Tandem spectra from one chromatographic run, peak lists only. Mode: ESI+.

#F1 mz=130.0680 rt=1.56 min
No.,m/z,Intensity
1,50.0186,2
2,77.0423,61
3,77.0915,2
4,78.0438,6
5,101.0419,5
6,102.0499,12
7,103.0570,56
8,103.0802,1
9,104.0610,4
10,115.0595,3
11,122.9661,1
12,128.0524,6
13,130.0689,100

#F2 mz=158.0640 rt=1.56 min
No.,m/z,Intensity
1,77.0418,22
2,102.0496,7
3,103.0574,29
4,104.0594,2
5,128.0527,10
6,129.0598,8
7,130.0688,100
8,131.0723,9

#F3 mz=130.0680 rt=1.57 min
No.,m/z,Intensity
1,74.0181,1
2,75.0265,2
3,76.0331,2
4,77.0416,65
5,78.0434,4
6,89.0387,2
7,101.0417,13
8,102.0443,1
9,102.0515,6
10,103.0571,49
11,105.0598,3
12,117.0559,2
13,128.0533,12
14,130.0686,100

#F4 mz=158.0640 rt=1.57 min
No.,m/z,Intensity
1,77.0417,20
2,102.0498,7
3,103.0573,25
4,128.0534,10
5,129.0611,6
6,130.0689,100
7,131.0718,8

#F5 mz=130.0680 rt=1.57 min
No.,m/z,Intensity
1,77.0416,65
2,77.0860,5
3,78.0477,5
4,89.0407,1
5,91.0552,3
6,98.9602,2
7,101.0445,3
8,102.0519,10
9,103.0562,47
10,103.0763,3
11,104.0623,5
12,116.0635,2
13,117.0669,2
14,118.0831,2
15,127.9098,3
16,128.0512,14
17,130.0686,100

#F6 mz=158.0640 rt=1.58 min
No.,m/z,Intensity
1,77.0420,18
2,102.0501,7
3,103.0573,25
4,128.0536,9
5,129.0604,7
6,130.0685,100
7,131.0728,8

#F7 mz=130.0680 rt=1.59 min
No.,m/z,Intensity
1,77.0415,15
2,91.0425,2
3,101.0395,3
4,102.0405,2
5,103.0584,40
6,104.0521,2
7,104.0595,2
8,113.9681,2
9,117.0602,2
10,127.0396,2
11,128.0526,19
12,130.0689,100

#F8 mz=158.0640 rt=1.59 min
No.,m/z,Intensity
1,77.0417,19
2,102.0484,9
3,103.0573,26
4,104.0610,2
5,128.0524,9
6,129.0603,7
7,130.0687,100
8,131.0733,8
9,158.0651,2

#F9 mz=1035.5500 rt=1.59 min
No.,m/z,Intensity
1,136.0786,48
2,198.2256,100
3,202.0855,23
4,217.0940,17
5,223.2144,16
6,233.0989,20
7,240.1027,16
8,254.2522,16
9,258.2499,18
10,275.1069,19
11,278.1200,47
12,299.2728,26
13,313.1173,15
14,314.1036,27
15,320.1314,22
16,323.2806,16
17,341.2834,26
18,343.1706,16
19,354.2876,18
20,375.1301,17
21,392.1612,15
22,392.2963,16
23,393.2781,22
24,410.3103,29
25,418.1549,15
26,431.1516,17
27,462.1470,18
28,506.3403,31
29,507.3305,20
30,546.1855,35
31,626.3976,17
32,831.3982,18
33,965.4702,17
34,1000.4992,21
35,1001.5125,21
36,1018.5401,27

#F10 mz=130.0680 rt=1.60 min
No.,m/z,Intensity
1,77.0416,81
2,78.0459,10
3,81.9366,7
4,83.0896,3
5,84.0493,4
6,91.0611,3
7,101.0417,4
8,102.0475,12
9,103.0585,46
10,104.0555,3
11,106.0641,3
12,128.0506,15
13,130.0673,100

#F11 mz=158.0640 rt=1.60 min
No.,m/z,Intensity
1,77.0415,21
2,102.0487,10
3,103.0572,25
4,104.0609,2
5,128.0538,13
6,129.0612,6
7,130.0688,100
8,131.0725,5
9,158.0614,2

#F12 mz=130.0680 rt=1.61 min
No.,m/z,Intensity
1,77.0411,97
2,78.0436,6
3,85.0879,6
4,89.0413,6
5,91.0579,6
6,103.0577,45
7,105.0778,7
8,117.0623,20
9,126.0469,11
10,128.0502,6
11,128.0614,6
12,130.0699,100

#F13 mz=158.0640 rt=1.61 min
No.,m/z,Intensity
1,77.0412,22
2,78.0461,3
3,91.0576,2
4,102.0493,10
5,103.0571,24
6,104.0545,3
7,128.0527,10
8,129.0605,5
9,130.0686,100
10,131.0723,7

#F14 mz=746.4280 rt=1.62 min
No.,m/z,Intensity
1,70.0674,23
2,84.0473,52
3,86.0986,38
4,91.0564,14
5,101.0728,8
6,102.0590,43
7,115.0900,73
8,119.0545,18
9,136.0801,100
10,141.1035,21
11,198.1305,13
12,203.1090,7
13,208.1138,6
14,219.1185,9
15,226.1239,55
16,231.1052,15
17,247.1120,10
18,249.1638,28
19,260.1475,10
20,263.7527,6
21,265.1253,10
22,265.2560,7
23,278.1590,7
24,282.2819,17
25,302.1461,13
26,326.1468,6
27,344.1684,9
28,355.1673,6
29,366.3105,7
30,389.1855,11
31,579.2886,7
32,579.4216,7
33,580.2880,9
34,620.3285,8
35,675.3454,7
36,689.4569,16

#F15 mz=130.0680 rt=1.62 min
No.,m/z,Intensity
1,65.0436,6
2,77.0423,100
3,84.0850,7
4,89.0421,5
5,93.9653,4
6,98.9686,14
7,98.9838,5
8,100.9617,8
9,103.0591,33
10,115.0605,12
11,117.0606,6
12,127.0575,18
13,128.0557,11
14,128.0641,8
15,128.0690,5
16,130.0671,69

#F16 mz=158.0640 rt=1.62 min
No.,m/z,Intensity
1,77.0414,18
2,101.0390,3
3,102.0495,7
4,103.0563,23
5,128.0521,11
6,129.0585,5
7,130.0689,100
8,131.0715,7
9,131.0840,2

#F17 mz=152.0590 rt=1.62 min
No.,m/z,Intensity
1,72.9448,18
2,81.0102,11
3,81.0456,5
4,83.0667,32
5,104.0638,8
6,107.0374,5
7,109.0466,21
8,110.0331,23
9,110.0419,25
10,123.0560,10
11,124.0234,5
12,126.0504,12
13,135.0328,100
14,150.0506,6
15,152.0576,5

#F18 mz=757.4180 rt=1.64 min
No.,m/z,Intensity
1,70.0707,15
2,84.0473,79
3,86.0969,12
4,86.1041,10
5,97.0784,10
6,102.0584,92
7,115.0899,100
8,119.0522,16
9,136.0791,45
10,163.1582,10
11,226.1257,15
12,322.1585,16
13,344.1954,17
14,374.1865,11
15,428.1830,16
16,445.2521,12
17,454.2132,41
18,469.1910,13
19,476.2133,10
20,482.2060,32
21,483.0262,11
22,496.2739,11
23,502.2392,10
24,529.7466,12
25,567.2927,24
26,602.2433,10
27,632.3157,15
28,659.3346,10
29,684.3105,14
30,730.3786,15
31,735.8985,16

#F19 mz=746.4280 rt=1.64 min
No.,m/z,Intensity
1,70.0686,24
2,84.0479,40
3,86.1002,15
4,91.0571,6
5,101.0750,11
6,102.0571,40
7,115.0903,100
8,116.0742,6
9,119.0509,7
10,130.0512,8
11,136.0786,85
12,137.0795,19
13,141.1048,17
14,169.1018,12
15,181.1020,8
16,198.1272,13
17,203.1065,17
18,208.1113,6
19,226.1245,62
20,231.0993,12
21,243.1184,6
22,246.1256,13
23,247.1099,17
24,249.1653,23
25,265.2564,8
26,278.1596,6
27,282.2839,16
28,302.1428,6
29,316.1739,5
30,327.1532,6
31,384.3186,8
32,389.1910,17
33,412.3167,7
34,523.2649,7
35,620.3181,13
36,689.4564,10

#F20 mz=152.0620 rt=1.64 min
No.,m/z,Intensity
1,69.9969,6
2,79.0621,5
3,80.0564,7
4,82.0444,7
5,87.9629,5
6,93.0107,5
7,94.0790,7
8,97.9534,6
9,100.9557,11
10,107.0416,5
11,110.0376,26
12,111.9874,6
13,126.1059,5
14,135.0338,100
15,136.0402,6
16,150.0612,6
17,152.0635,11

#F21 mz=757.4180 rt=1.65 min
No.,m/z,Intensity
1,70.0684,54
2,71.0735,14
3,84.0486,48
4,86.0981,31
5,102.0571,61
6,115.0903,100
7,136.0804,87
8,185.1318,15
9,198.1266,16
10,226.1272,27
11,230.1635,15
12,283.2859,16
13,291.1390,18
14,301.1648,12
15,339.1404,13
16,436.2174,12
17,454.2112,23
18,454.2385,14
19,496.2586,19
20,529.7684,17
21,547.2474,13
22,548.3681,18
23,549.3570,15
24,567.2939,37
25,609.2390,12
26,665.4183,16
27,668.2827,21
28,686.3318,20
29,730.3552,15
30,734.9020,12

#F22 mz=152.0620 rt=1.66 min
No.,m/z,Intensity
1,81.0511,6
2,82.0449,6
3,93.0074,10
4,93.0204,12
5,94.0663,5
6,98.9626,5
7,107.0355,4
8,110.0402,31
9,126.9546,5
10,135.0347,100
11,136.0360,12

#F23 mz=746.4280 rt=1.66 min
No.,m/z,Intensity
1,70.0685,32
2,84.0476,31
3,86.0990,17
4,91.0589,6
5,96.0839,6
6,101.0725,7
7,102.0593,36
8,115.0898,84
9,116.0889,9
10,119.0526,9
11,136.0797,100
12,141.1043,8
13,169.0996,8
14,173.0956,6
15,198.1268,12
16,203.1094,8
17,208.1102,6
18,213.0928,8
19,226.1239,62
20,227.1264,8
21,231.1020,10
22,246.1256,8
23,247.1114,11
24,249.1670,15
25,274.1223,6
26,282.2860,18
27,302.1383,15
28,344.1651,12
29,373.2256,9
30,376.1574,6
31,389.1910,10
32,394.1690,6
33,412.3168,7
34,619.2773,7
35,620.3214,6
36,621.3232,8

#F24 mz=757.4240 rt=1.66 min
No.,m/z,Intensity
1,70.0686,34
2,84.0479,54
3,102.0591,63
4,103.0618,8
5,115.0890,100
6,136.0802,35
7,184.0735,10
8,185.1314,24
9,208.1089,10
10,226.1237,34
11,319.1441,11
12,331.1078,9
13,371.1794,11
14,398.1716,10
15,409.2776,9
16,454.2086,20
17,466.2128,7
18,512.2363,8
19,529.2487,9
20,567.2907,12
21,568.3005,17
22,630.2768,7
23,728.2850,9
24,730.3633,8
25,732.3587,9
26,739.9148,12

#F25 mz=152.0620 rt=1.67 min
No.,m/z,Intensity
1,72.9370,11
2,80.0268,8
3,81.0120,5
4,81.0477,5
5,82.0436,10
6,84.0844,6
7,91.0598,5
8,93.0117,10
9,93.0473,4
10,96.0873,5
11,97.0878,5
12,98.9618,18
13,104.0054,5
14,107.0393,14
15,110.0400,41
16,110.0720,7
17,135.0356,100
18,136.0335,23
19,152.0594,41

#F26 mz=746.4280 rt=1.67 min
No.,m/z,Intensity
1,68.0558,8
2,70.0687,34
3,84.0476,48
4,86.0995,22
5,102.0573,52
6,103.0569,9
7,115.0908,84
8,136.0789,100
9,137.0776,12
10,141.1062,11
11,163.1566,8
12,198.1308,14
13,201.0907,12
14,202.0905,8
15,203.1043,12
16,210.1399,7
17,226.1226,66
18,227.1191,7
19,229.1716,11
20,231.1046,10
21,244.1264,9
22,247.1114,16
23,249.1696,19
24,265.1214,7
25,265.2504,8
26,274.1227,10
27,278.1596,9
28,282.2893,10
29,297.1577,9
30,302.1360,13
31,316.1649,15
32,524.2689,8
33,579.2858,11
34,620.3171,12
35,689.4588,8
36,690.4574,9

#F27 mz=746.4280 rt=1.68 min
No.,m/z,Intensity
1,70.0679,40
2,84.0480,35
3,85.0427,20
4,86.1000,24
5,91.0624,10
6,102.0586,26
7,115.0903,100
8,116.0941,14
9,136.0807,57
10,181.1065,9
11,198.1266,9
12,201.0906,10
13,202.0940,10
14,203.1028,10
15,213.0906,11
16,226.1233,66
17,231.1216,8
18,243.1171,11
19,246.1328,14
20,247.1138,11
21,249.1669,27
22,265.1299,12
23,278.1497,12
24,283.2858,8
25,302.1389,9
26,384.3193,15
27,389.1791,11
28,409.1719,9
29,412.3120,13
30,497.2886,23
31,507.2502,8
32,524.2614,9
33,621.3341,9
34,689.4515,9
35,692.3872,8
36,713.3442,9

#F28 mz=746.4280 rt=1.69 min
No.,m/z,Intensity
1,69.0731,10
2,70.0688,35
3,84.0470,67
4,86.0983,17
5,101.0855,11
6,102.0575,17
7,115.0873,87
8,136.0804,100
9,169.0991,14
10,187.0659,14
11,201.0944,9
12,202.0960,10
13,203.0966,11
14,203.1127,16
15,208.1089,15
16,209.0888,11
17,213.0879,11
18,226.1228,71
19,227.1287,36
20,249.1584,14
21,265.2527,11
22,266.0279,11
23,274.1285,12
24,282.1700,11
25,282.2784,21
26,282.2970,11
27,376.1629,17
28,389.1926,13
29,455.2013,12
30,464.3504,11
31,485.2800,11
32,523.2595,24
33,539.2859,13
34,548.2307,14
35,583.3174,13
36,689.4734,21

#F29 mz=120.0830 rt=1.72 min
No.,m/z,Intensity
1,65.0350,4
2,65.0444,9
3,77.0407,100
4,78.0360,3
5,79.0365,3
6,80.0517,14
7,91.0545,40
8,93.0703,3
9,103.0588,26
10,104.0482,4
11,104.0602,9
12,115.0613,4
13,117.0604,6
14,118.0672,3

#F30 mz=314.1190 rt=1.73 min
No.,m/z,Intensity
1,140.0532,28
2,141.0545,3
3,144.0478,3
4,167.0647,100
5,168.0683,13
6,185.0734,24
7,195.0572,3
8,250.0998,3

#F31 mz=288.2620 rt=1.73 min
No.,m/z,Intensity
1,69.0762,8
2,74.0627,9
3,84.9699,10
4,86.1018,4
5,88.0777,100
6,89.0833,7
7,90.0492,5
8,91.0621,6
9,93.0517,5
10,102.0605,4
11,105.0720,4
12,106.0837,12
13,116.0571,12
14,118.0702,8
15,120.0713,5
16,130.0700,64
17,132.0542,7
18,141.0720,7
19,147.1228,4
20,148.0889,5
21,151.1310,5
22,158.0682,8
23,158.1024,5
24,163.0436,5
25,170.0931,12
26,200.9263,8
27,206.0988,5
28,209.8661,6
29,215.0703,5
30,215.1577,4
31,217.0916,4
32,218.1096,16
33,242.2529,5
34,243.1072,5
35,243.2621,10
36,245.0823,7

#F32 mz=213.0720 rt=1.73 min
No.,m/z,Intensity
1,84.9872,6
2,89.0395,8
3,92.0531,8
4,93.0577,6
5,103.0425,5
6,105.0348,3
7,108.0043,8
8,109.0160,13
9,110.0205,10
10,113.0441,7
11,116.0515,29
12,117.0557,3
13,122.0059,6
14,123.0130,5
15,124.0247,9
16,135.0180,58
17,136.0239,20
18,137.0149,3
19,137.0285,5
20,138.0203,4
21,140.0533,100
22,141.0541,16
23,144.0483,15
24,161.0326,3
25,165.9833,8
26,166.0621,7
27,166.9823,4
28,167.0647,69
29,167.9771,3
30,167.9987,65
31,168.0697,10
32,168.0901,3
33,169.9943,10
34,172.0439,12
35,191.8018,3
36,195.0161,3

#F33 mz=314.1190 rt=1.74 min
No.,m/z,Intensity
1,140.0536,32
2,141.0543,5
3,144.0475,4
4,167.0645,100
5,168.0664,13
6,185.0755,23
7,186.0784,3
8,195.0629,2

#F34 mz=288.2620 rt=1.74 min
No.,m/z,Intensity
1,70.8877,8
2,86.0968,6
3,86.1110,5
4,88.0789,100
5,89.0797,13
6,93.0522,11
7,98.9932,7
8,102.0612,6
9,103.0596,10
10,105.0323,7
11,109.0185,8
12,118.0693,6
13,119.0939,6
14,128.0559,10
15,130.0666,18
16,131.0685,10
17,131.0827,10
18,138.9604,6
19,144.0411,6
20,146.0651,10
21,149.0860,9
22,200.9306,13
23,206.0856,10
24,206.1051,6
25,210.8775,10
26,216.0804,9
27,217.1010,6
28,218.9336,10
29,224.0674,8
30,233.1053,6
31,242.2551,23
32,243.0914,11
33,243.2526,11
34,247.0324,7
35,247.0940,9
36,272.0927,11

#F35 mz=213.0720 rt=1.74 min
No.,m/z,Intensity
1,77.0430,8
2,80.0502,4
3,81.0563,5
4,89.0413,4
5,90.0350,11
6,92.0510,14
7,93.0597,10
8,108.0044,30
9,109.0133,26
10,110.0213,15
11,116.0535,13
12,122.0091,5
13,124.0257,36
14,125.0296,6
15,126.0227,6
16,130.0694,5
17,135.0175,85
18,136.0244,69
19,137.0188,21
20,138.0332,5
21,139.0427,4
22,140.0526,64
23,141.0517,8
24,141.0732,5
25,144.0477,7
26,165.9817,26
27,166.0762,5
28,166.9827,15
29,167.0655,72
30,167.9977,100
31,168.0717,11
32,169.0008,15
33,169.9932,11
34,172.0415,16
35,185.0798,9
36,194.0117,5

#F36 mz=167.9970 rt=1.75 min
No.,m/z,Intensity
1,55.9388,5
2,65.0444,6
3,77.0461,7
4,77.0917,9
5,80.0557,6
6,85.0113,5
7,88.0325,5
8,88.9910,6
9,90.0377,16
10,91.0402,13
11,92.0543,31
12,96.0852,10
13,97.0116,6
14,103.0576,5
15,106.9957,39
16,108.0076,6
17,109.0140,39
18,110.0181,6
19,111.0137,6
20,113.0401,10
21,114.0386,7
22,115.0595,19
23,120.0898,5
24,123.0129,7
25,123.0913,11
26,124.0256,17
27,125.0302,6
28,127.0606,5
29,128.0680,13
30,135.0195,100
31,136.0261,54
32,137.0311,7
33,137.0427,7
34,140.0498,13
35,166.0519,13
36,167.9960,12

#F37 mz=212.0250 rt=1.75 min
No.,m/z,Intensity
1,92.0514,12
2,102.0365,4
3,108.0051,12
4,109.0130,11
5,110.0210,10
6,122.0095,4
7,124.0252,21
8,135.0170,66
9,136.0243,31
10,137.0158,4
11,140.0530,8
12,165.9831,18
13,167.0653,6
14,167.9981,100
15,168.0677,2
16,169.0023,4
17,169.9928,6
18,194.0125,5

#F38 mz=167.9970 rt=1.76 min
No.,m/z,Intensity
1,65.0426,4
2,68.9881,7
3,77.0394,16
4,80.9899,3
5,81.9920,4
6,89.9449,7
7,91.0442,4
8,92.0492,7
9,96.9640,5
10,104.0604,7
11,108.0087,22
12,109.0137,43
13,110.0198,18
14,111.0085,4
15,113.0386,10
16,113.1163,4
17,114.0365,4
18,115.0577,14
19,116.0590,3
20,121.0882,12
21,123.0187,6
22,124.0259,13
23,135.0181,100
24,136.0224,39
25,137.0138,8
26,137.0293,15
27,139.0621,4
28,141.0625,3
29,141.0734,4
30,142.0614,4
31,144.0847,4
32,166.0616,4

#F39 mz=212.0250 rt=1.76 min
No.,m/z,Intensity
1,80.0530,3
2,92.0518,8
3,102.0371,3
4,108.0052,8
5,109.0144,16
6,110.0202,6
7,122.0112,5
8,124.0258,23
9,135.0178,66
10,136.0248,34
11,137.0297,3
12,140.0521,4
13,165.9825,22
14,166.9880,3
15,167.0640,5
16,167.9977,100
17,169.0005,7
18,169.9949,5
19,194.0154,3

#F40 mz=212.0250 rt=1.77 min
No.,m/z,Intensity
1,80.0533,3
2,92.0515,10
3,102.0378,3
4,108.0043,11
5,109.0136,22
6,110.0209,6
7,122.0087,7
8,124.0256,21
9,134.0092,3
10,135.0172,72
11,136.0246,33
12,138.9679,3
13,140.0541,9
14,141.0559,2
15,165.9816,25
16,167.0671,4
17,167.9987,100
18,169.0000,5
19,169.9955,5
20,194.0138,6
